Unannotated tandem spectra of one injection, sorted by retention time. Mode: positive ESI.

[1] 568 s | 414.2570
87.041|383; 87.048|407; 103.039|505; 103.046|214; 115.059|237; 121.065|1000; 122.070|193; 133.079|166;
135.080|369; 135.093|160; 135.116|209; 142.026|160; 149.099|157; 153.092|197; 161.092|163; 179.109|542;
221.119|210; 356.076|182

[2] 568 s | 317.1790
97.101|208; 105.070|552; 121.103|368; 125.068|232; 129.073|312; 133.105|232; 153.043|240; 156.083|240;
191.061|280; 191.169|432; 192.075|312; 201.156|432; 206.108|240; 229.105|208; 229.195|264; 273.150|248;
276.232|1000; 289.067|224

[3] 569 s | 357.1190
105.036|910; 106.037|810; 129.065|721; 149.096|810; 171.123|443; 173.058|1000; 173.068|835; 185.141|518;
210.843|708; 216.110|746; 223.136|582; 251.141|544; 269.148|569; 300.270|417; 311.965|569; 317.182|588;
317.194|930; 321.196|392

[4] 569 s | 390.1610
105.041|295; 117.080|341; 135.090|375; 151.074|352; 161.135|591; 199.115|432; 216.068|1000; 227.142|284;
299.226|307; 308.305|358; 309.291|659; 310.038|364; 321.316|318; 327.223|432; 345.326|398; 349.292|420;
369.212|318; 390.159|625

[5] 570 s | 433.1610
95.087|349; 103.040|256; 142.050|256; 145.063|232; 178.105|333; 189.066|271; 233.136|240; 247.976|232;
254.219|434; 255.155|202; 294.043|287; 320.243|295; 350.176|349; 351.127|1000; 362.122|271; 370.145|202;
415.264|217; 416.334|217

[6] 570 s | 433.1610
106.061|341; 120.085|341; 200.069|483; 216.067|330; 223.086|353; 230.077|389; 232.207|412; 253.111|753;
257.116|389; 267.124|330; 303.189|353; 313.216|659; 326.973|377; 345.245|353; 351.135|1000; 392.196|577;
415.266|330; 416.217|495

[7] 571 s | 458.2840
87.046|48; 103.040|275; 131.073|131; 135.080|118; 135.087|127; 136.082|57; 165.090|98; 179.108|57;
197.115|217; 197.126|63; 221.121|83; 247.116|48; 319.856|77; 335.156|1000; 336.147|50; 336.162|120;
353.183|79; 376.183|248

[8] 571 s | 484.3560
89.058|1000; 89.064|316; 117.093|304; 133.084|290; 133.091|304; 145.105|337; 177.117|301; 183.146|378;
255.174|425; 257.173|270; 298.176|331; 301.178|427; 305.221|229; 333.201|270; 341.183|324; 342.035|310;
385.132|331; 401.295|236

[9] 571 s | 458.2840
87.046|134; 103.038|245; 121.069|216; 135.084|185; 165.097|88; 197.117|186; 277.133|125; 277.222|87;
307.178|136; 317.163|123; 329.161|105; 335.157|1000; 336.151|108; 336.168|177; 345.153|91; 357.147|146;
376.178|252; 411.302|111

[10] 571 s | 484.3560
133.084|469; 163.147|449; 189.047|556; 228.168|568; 241.110|469; 273.193|642; 301.179|444; 301.196|605;
315.206|333; 329.170|588; 333.204|494; 336.204|457; 359.160|1000; 360.940|358; 365.257|876; 438.257|556;
453.337|407; 467.278|741

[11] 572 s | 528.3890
89.060|294; 133.085|1000; 134.087|108; 145.063|107; 177.112|110; 177.122|146; 221.136|75; 251.122|71;
284.195|57; 313.156|93; 365.150|87; 371.224|118; 419.211|59; 455.233|56; 486.290|57; 493.258|57;
510.311|48; 511.396|61

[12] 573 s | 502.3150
87.046|422; 103.040|1000; 103.047|397; 121.066|526; 131.069|471; 135.080|293; 147.063|248; 165.088|256;
179.108|286; 209.121|327; 241.135|167; 241.141|286; 241.153|626; 242.151|185; 277.209|175; 277.221|318;
373.178|166; 373.194|261

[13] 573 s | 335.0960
91.052|378; 97.108|484; 121.102|284; 131.083|400; 133.108|324; 141.133|263; 162.873|284; 173.124|273;
185.123|294; 219.132|358; 221.113|662; 224.150|315; 243.195|252; 251.085|252; 265.189|526; 295.206|1000;
295.220|356; 317.141|305

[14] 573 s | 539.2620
538.424|12; 539.283|1000; 539.431|127

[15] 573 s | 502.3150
87.045|440; 103.038|364; 103.044|416; 121.067|291; 131.071|1000; 133.080|224; 133.093|158; 135.085|167;
147.067|290; 147.073|157; 165.091|266; 179.108|393; 217.130|229; 221.121|520; 241.147|684; 277.221|470;
373.187|398; 373.203|222

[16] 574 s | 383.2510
89.064|115; 93.071|52; 93.078|57; 121.067|1000; 133.095|84; 137.066|67; 147.088|81; 165.094|111;
171.115|49; 175.112|54; 189.125|93; 204.118|49; 217.133|113; 218.127|70; 233.186|52; 233.196|57;
295.204|66; 365.210|91

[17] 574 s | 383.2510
89.062|76; 91.059|42; 93.076|74; 119.051|44; 121.067|1000; 133.088|51; 147.083|59; 165.094|200;
166.097|37; 191.110|45; 217.121|76; 217.129|68; 233.191|126; 245.119|39; 271.154|34; 277.217|37;
277.232|44; 366.322|40

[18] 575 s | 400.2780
89.057|122; 89.064|125; 121.066|1000; 133.089|348; 133.111|72; 147.077|74; 165.094|635; 166.098|63;
205.124|92; 209.118|186; 227.128|62; 228.118|63; 233.195|127; 266.125|83; 271.153|269; 271.167|73;
277.223|157; 301.187|66

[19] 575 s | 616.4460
89.058|112; 89.065|80; 99.117|47; 133.087|1000; 139.124|41; 141.167|44; 177.113|246; 178.119|74;
203.051|40; 265.170|59; 371.228|57; 396.315|49; 457.249|48; 459.268|77; 481.286|62; 575.305|66;
599.425|83; 600.451|124

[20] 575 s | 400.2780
57.074|120; 89.061|407; 93.079|116; 121.063|784; 121.073|446; 122.069|102; 133.086|426; 147.083|185;
165.092|1000; 177.112|118; 209.123|100; 233.187|218; 233.210|109; 259.092|137; 271.156|482; 277.223|146;
278.229|113; 318.122|109

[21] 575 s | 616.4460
89.057|283; 89.062|538; 133.083|1000; 141.165|148; 177.109|332; 177.126|169; 221.139|466; 266.180|176;
285.088|214; 356.164|152; 359.240|311; 449.257|159; 457.348|155; 459.282|663; 486.256|204; 541.332|197;
599.441|178; 599.458|167

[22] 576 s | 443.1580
89.053|119; 89.062|425; 107.087|115; 107.095|108; 111.088|100; 121.065|843; 121.076|197; 133.086|1000;
147.082|303; 165.092|732; 209.122|472; 233.185|145; 277.212|260; 277.222|258; 315.178|339; 315.196|199;
321.247|145; 344.182|151

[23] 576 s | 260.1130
141.014|30; 146.104|29; 179.115|29; 230.093|64; 244.110|58; 245.120|1000; 245.128|360; 246.119|44;
246.132|107; 258.126|31; 260.115|43

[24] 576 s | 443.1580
77.039|62; 89.061|618; 121.065|985; 121.072|375; 133.086|887; 147.082|293; 149.092|70; 163.112|61;
165.088|701; 165.098|452; 177.115|93; 209.116|477; 227.129|125; 233.192|542; 277.213|185; 315.182|1000;
402.211|75; 427.302|84

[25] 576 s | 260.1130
55.054|26; 111.082|27; 131.089|60; 171.042|54; 211.072|29; 214.177|29; 230.103|47; 244.104|59;
244.114|46; 245.092|37; 245.119|1000; 245.241|27; 246.124|166; 258.125|25; 260.111|64

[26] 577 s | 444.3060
89.059|396; 121.066|974; 133.087|805; 134.095|44; 147.079|101; 147.088|88; 165.092|1000; 177.117|158;
209.119|257; 227.128|75; 233.190|288; 233.202|123; 271.158|52; 277.216|351; 278.221|77; 315.182|556;
316.187|70; 333.134|53

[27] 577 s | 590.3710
87.043|172; 103.039|1000; 131.071|262; 133.085|290; 147.059|115; 147.069|136; 165.089|180; 175.097|214;
219.122|126; 233.194|248; 235.116|211; 235.126|110; 277.221|786; 321.247|152; 461.243|424; 555.268|147;
573.353|114; 590.378|176

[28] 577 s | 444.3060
89.060|448; 93.074|43; 119.052|37; 121.065|1000; 122.069|34; 133.087|718; 147.081|177; 165.090|667;
166.102|59; 177.113|89; 209.119|246; 210.134|50; 227.132|79; 233.191|326; 277.219|358; 278.220|51;
315.182|638; 316.185|35

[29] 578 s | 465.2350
124.088|109; 210.093|213; 221.060|174; 265.085|97; 265.094|180; 266.097|101; 300.138|210; 331.238|104;
341.952|86; 365.178|254; 365.186|115; 376.217|83; 376.321|1000; 383.171|145; 384.235|80; 425.270|98;
447.248|154; 447.269|121

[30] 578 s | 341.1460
143.086|277; 169.099|151; 179.088|236; 183.118|182; 193.102|657; 194.107|156; 206.110|151; 207.118|1000;
221.096|154; 221.133|297; 225.166|174; 235.113|150; 235.149|995; 249.128|194; 253.158|232; 263.144|343;
281.156|248; 301.144|191

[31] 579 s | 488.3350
89.060|586; 121.066|668; 133.087|908; 147.080|174; 165.092|1000; 166.097|84; 167.107|58; 177.115|243;
209.119|417; 233.191|622; 271.159|93; 277.217|929; 278.225|126; 315.178|63; 359.209|965; 360.203|58;
360.216|157; 365.145|122

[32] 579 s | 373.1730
105.070|119; 129.072|199; 173.098|120; 193.102|567; 195.116|173; 207.113|385; 207.124|258; 221.134|448;
225.170|128; 235.150|886; 239.142|319; 249.131|237; 253.159|1000; 254.162|163; 263.142|530; 267.143|371;
277.122|141; 281.154|629

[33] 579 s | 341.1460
129.072|153; 143.087|297; 155.085|162; 169.101|199; 171.086|155; 179.086|302; 193.101|762; 206.111|161;
207.118|1000; 211.113|153; 221.134|486; 235.149|773; 239.142|179; 249.127|369; 253.159|423; 263.145|244;
281.154|221; 301.143|178

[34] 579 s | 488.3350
89.060|530; 121.065|678; 133.087|1000; 134.091|64; 147.081|140; 165.092|921; 177.114|305; 209.119|359;
233.191|443; 234.192|57; 271.158|90; 277.217|961; 278.218|136; 321.241|82; 359.207|759; 360.210|71;
365.147|109; 471.326|73

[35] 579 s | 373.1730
105.071|179; 143.087|202; 179.092|164; 183.123|171; 193.103|312; 207.120|516; 209.142|137; 221.136|439;
225.168|187; 235.150|744; 239.147|581; 249.130|395; 253.158|789; 253.171|190; 254.164|159; 263.146|1000;
267.135|199; 281.156|669

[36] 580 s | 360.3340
58.065|24; 91.054|692; 268.300|1000; 269.304|141

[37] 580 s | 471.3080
89.060|508; 89.065|151; 109.072|126; 121.065|1000; 121.073|435; 133.086|710; 134.088|161; 147.081|177;
149.101|284; 165.093|977; 177.120|157; 209.119|169; 209.128|128; 217.094|146; 233.190|744; 277.217|872;
349.177|209; 390.201|355

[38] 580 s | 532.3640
89.060|373; 121.065|255; 121.074|58; 133.087|1000; 147.084|106; 165.092|482; 177.113|280; 209.120|286;
211.136|60; 221.139|63; 233.192|405; 277.217|974; 278.223|129; 321.245|102; 359.210|111; 403.233|470;
404.247|60; 515.361|209

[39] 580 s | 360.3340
58.063|25; 91.055|564; 92.058|37; 268.300|1000; 269.305|134

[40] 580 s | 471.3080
89.061|601; 89.066|192; 121.064|991; 121.074|222; 133.087|909; 133.093|276; 147.084|272; 159.115|154;
165.092|573; 171.112|158; 209.119|280; 233.194|1000; 277.229|660; 291.196|155; 319.195|189; 349.175|265;
390.188|217; 390.205|183

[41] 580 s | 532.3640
89.060|440; 89.068|60; 121.066|276; 133.086|1000; 147.080|82; 165.092|440; 177.112|310; 209.118|292;
233.191|472; 277.217|986; 278.221|189; 315.183|80; 321.245|145; 359.207|76; 403.235|530; 404.235|89;
515.364|231; 516.365|85

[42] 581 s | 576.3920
89.060|321; 121.065|115; 131.071|65; 133.086|984; 134.090|44; 147.080|83; 165.091|274; 177.114|339;
209.119|142; 221.140|89; 233.191|249; 277.217|1000; 278.221|131; 321.244|166; 447.260|346; 448.267|64;
559.384|285; 560.389|88

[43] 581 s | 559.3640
89.059|329; 89.066|198; 121.065|288; 133.086|694; 133.096|128; 134.089|77; 134.104|60; 147.082|146;
165.092|414; 177.113|118; 191.110|78; 209.115|83; 233.188|248; 233.197|370; 234.195|61; 277.217|1000;
278.211|56; 278.225|139

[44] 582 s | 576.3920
89.060|417; 121.065|143; 131.070|67; 133.086|950; 147.081|71; 165.092|274; 177.113|316; 209.115|78;
209.126|74; 221.140|65; 233.192|314; 277.217|1000; 278.220|144; 321.244|181; 447.260|329; 448.264|71;
559.386|315; 560.390|127

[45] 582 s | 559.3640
89.059|413; 89.065|223; 121.063|164; 121.069|101; 133.086|975; 147.080|145; 165.090|411; 165.097|183;
177.113|294; 191.107|139; 209.120|156; 233.191|613; 277.219|1000; 278.219|138; 278.227|65; 321.252|121;
403.236|65; 447.262|72

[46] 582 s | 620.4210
89.060|305; 121.065|72; 131.073|91; 133.086|1000; 165.092|158; 175.098|56; 177.113|455; 209.118|112;
221.139|135; 233.190|245; 277.217|895; 278.222|141; 321.242|201; 322.250|54; 491.286|236; 491.305|64;
603.412|610; 604.415|253

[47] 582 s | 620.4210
89.061|329; 121.063|61; 131.071|96; 133.086|1000; 165.091|144; 177.113|447; 191.108|66; 209.118|146;
221.139|93; 233.192|252; 259.206|60; 277.217|899; 278.222|138; 321.243|232; 491.286|263; 492.287|60;
603.411|641; 604.419|194

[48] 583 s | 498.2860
80.061|1000; 97.107|446; 102.067|346; 111.069|391; 133.086|509; 309.075|800; 361.264|327; 363.135|327;
405.940|545

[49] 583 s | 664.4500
87.046|80; 89.059|213; 89.064|169; 131.071|95; 133.086|1000; 165.094|126; 175.099|112; 177.114|530;
191.109|87; 221.139|97; 233.192|148; 259.208|80; 277.218|881; 278.225|94; 321.243|226; 535.315|202;
647.439|789; 648.447|281

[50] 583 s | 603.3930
87.045|121; 89.061|543; 121.061|73; 121.069|162; 122.075|47; 133.087|1000; 147.082|85; 165.093|242;
177.114|179; 211.135|56; 221.138|46; 233.191|394; 259.208|42; 277.218|858; 278.222|154; 315.183|48;
321.247|93; 569.368|62

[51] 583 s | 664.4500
89.061|306; 131.072|122; 133.087|1000; 165.093|111; 175.097|56; 177.113|453; 221.139|113; 233.190|190;
265.169|74; 277.217|874; 278.222|119; 303.231|58; 321.245|215; 322.246|57; 535.316|150; 536.319|58;
647.440|796; 648.439|304

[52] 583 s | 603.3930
89.059|387; 89.065|196; 119.050|48; 121.064|192; 121.077|52; 131.072|80; 133.086|729; 134.098|60;
147.083|122; 165.092|230; 165.099|53; 177.115|290; 209.118|99; 233.190|378; 277.218|1000; 278.218|51;
278.228|120; 603.384|68

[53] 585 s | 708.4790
89.060|240; 131.070|139; 133.086|867; 165.093|89; 175.104|89; 177.113|408; 191.109|55; 221.139|114;
233.193|135; 265.167|98; 277.216|599; 278.222|80; 303.231|60; 309.195|73; 321.245|178; 579.340|116;
691.462|1000; 692.468|386

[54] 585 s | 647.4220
87.048|120; 89.058|408; 121.061|144; 133.087|1000; 165.090|148; 165.097|119; 175.100|206; 177.110|352;
177.120|245; 209.126|108; 221.142|129; 233.191|389; 265.171|111; 277.217|669; 278.223|122; 299.188|144;
618.362|129; 647.416|188

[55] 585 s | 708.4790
89.060|156; 131.071|78; 133.086|524; 165.092|41; 175.097|71; 177.112|277; 221.139|96; 233.192|74;
265.167|57; 277.218|333; 278.221|55; 303.234|48; 309.193|41; 321.243|136; 579.337|94; 691.463|633;
692.468|231; 708.489|1000

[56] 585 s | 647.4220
89.060|739; 121.066|255; 131.072|298; 133.083|578; 133.093|1000; 165.096|186; 177.111|521; 177.121|360;
199.128|215; 209.124|186; 233.188|389; 234.188|240; 275.239|157; 277.219|959; 278.236|213; 383.206|187;
616.838|159; 625.360|301

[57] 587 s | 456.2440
286.124|939; 399.194|1000

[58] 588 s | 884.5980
87.045|14; 89.066|7; 131.068|13; 133.090|72; 175.102|10; 177.113|31; 209.111|8; 221.137|8;
221.154|10; 265.170|9; 277.213|31; 277.225|28; 321.244|19; 436.673|7; 441.273|8; 867.571|125;
868.579|68; 884.596|1000

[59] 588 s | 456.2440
456.269|1000

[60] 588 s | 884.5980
89.068|14; 131.068|10; 133.085|32; 133.091|10; 175.091|8; 175.109|7; 177.121|17; 211.131|9;
265.161|8; 277.210|13; 277.221|21; 353.212|8; 441.269|7; 512.470|7; 711.307|8; 867.571|151;
868.573|80; 884.594|1000

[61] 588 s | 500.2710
210.087|930; 222.216|1000

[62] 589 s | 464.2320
89.062|261; 99.079|374; 121.063|435; 133.088|603; 135.081|261; 149.100|313; 167.002|235; 177.133|261;
195.100|252; 205.056|278; 233.197|600; 301.134|287; 352.971|244; 373.225|357; 382.106|261; 382.241|504;
423.217|1000; 424.255|244

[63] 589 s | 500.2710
500.295|1000

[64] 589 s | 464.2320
89.059|700; 89.065|750; 133.088|1000; 135.116|617; 165.091|783; 177.125|600; 187.111|467; 191.107|433;
229.148|567; 274.186|433; 276.173|483; 362.277|483; 400.341|550; 407.410|617; 423.173|800; 429.060|550;
432.248|634; 447.293|1000

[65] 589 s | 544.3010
177.105|507; 195.104|440; 209.073|533; 343.323|440; 349.946|867; 358.048|987; 385.235|440; 409.202|1000;
416.255|667; 498.545|507; 503.260|680

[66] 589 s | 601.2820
84.013|110; 123.043|96; 210.088|1000; 211.096|101; 309.125|108; 309.136|152; 332.190|115; 333.131|123;
339.278|101; 413.201|107; 417.200|126; 429.267|112; 450.237|129; 455.234|118; 460.377|131; 484.189|186;
557.326|115; 585.325|134

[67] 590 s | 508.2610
89.062|321; 177.112|554; 211.091|624; 211.115|375; 219.138|402; 233.201|393; 279.192|446; 326.251|482;
341.054|366; 347.163|330; 365.172|1000; 366.148|393; 386.118|384; 394.309|304; 397.730|464; 405.254|295;
426.138|920; 486.261|339

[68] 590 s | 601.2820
100.118|154; 123.038|116; 202.132|220; 210.085|1000; 210.101|226; 223.114|132; 233.153|280; 289.265|104;
293.220|104; 312.159|135; 329.215|239; 363.129|138; 399.194|104; 421.956|123; 535.844|107; 559.077|107;
560.309|123; 561.124|120

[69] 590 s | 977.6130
246.134|16; 466.861|18; 522.330|18; 563.234|16; 605.493|25; 632.538|24; 700.312|21; 711.369|18;
817.446|18; 828.957|16; 860.436|16; 872.957|24; 907.539|26; 916.575|16; 960.466|17; 961.045|18;
973.169|27; 977.602|1000

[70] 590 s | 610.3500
157.088|24; 213.114|54; 469.353|1000; 470.359|230

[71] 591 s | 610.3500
157.085|43; 213.112|37; 469.353|1000; 470.356|237; 610.358|140

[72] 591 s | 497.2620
166.088|405; 182.053|886; 200.164|544; 265.180|304; 287.202|443; 321.279|342; 329.121|570; 341.165|468;
347.279|317; 350.101|405; 371.154|462; 371.166|323; 415.277|355; 439.970|468; 443.334|633; 456.338|519;
457.707|1000; 475.262|380

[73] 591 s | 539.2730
156.082|473; 175.095|452; 179.036|796; 188.085|516; 265.170|509; 291.167|462; 312.191|387; 371.159|1000;
433.137|494; 441.288|806; 489.781|494; 499.342|656; 511.250|871

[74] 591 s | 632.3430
164.015|96; 183.975|129; 189.095|92; 192.859|67; 207.098|75; 399.176|112; 472.148|77; 491.331|1000;
491.349|322; 492.328|164; 492.352|77; 492.367|71; 510.358|139; 586.337|85; 589.306|870; 589.326|415;
590.320|424; 615.370|106

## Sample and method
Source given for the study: cover crops
Preparation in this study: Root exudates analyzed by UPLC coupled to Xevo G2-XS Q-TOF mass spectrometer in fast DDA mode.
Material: root exudate
Dataset: CoverCrop RootExudates LCMS/MS DDA
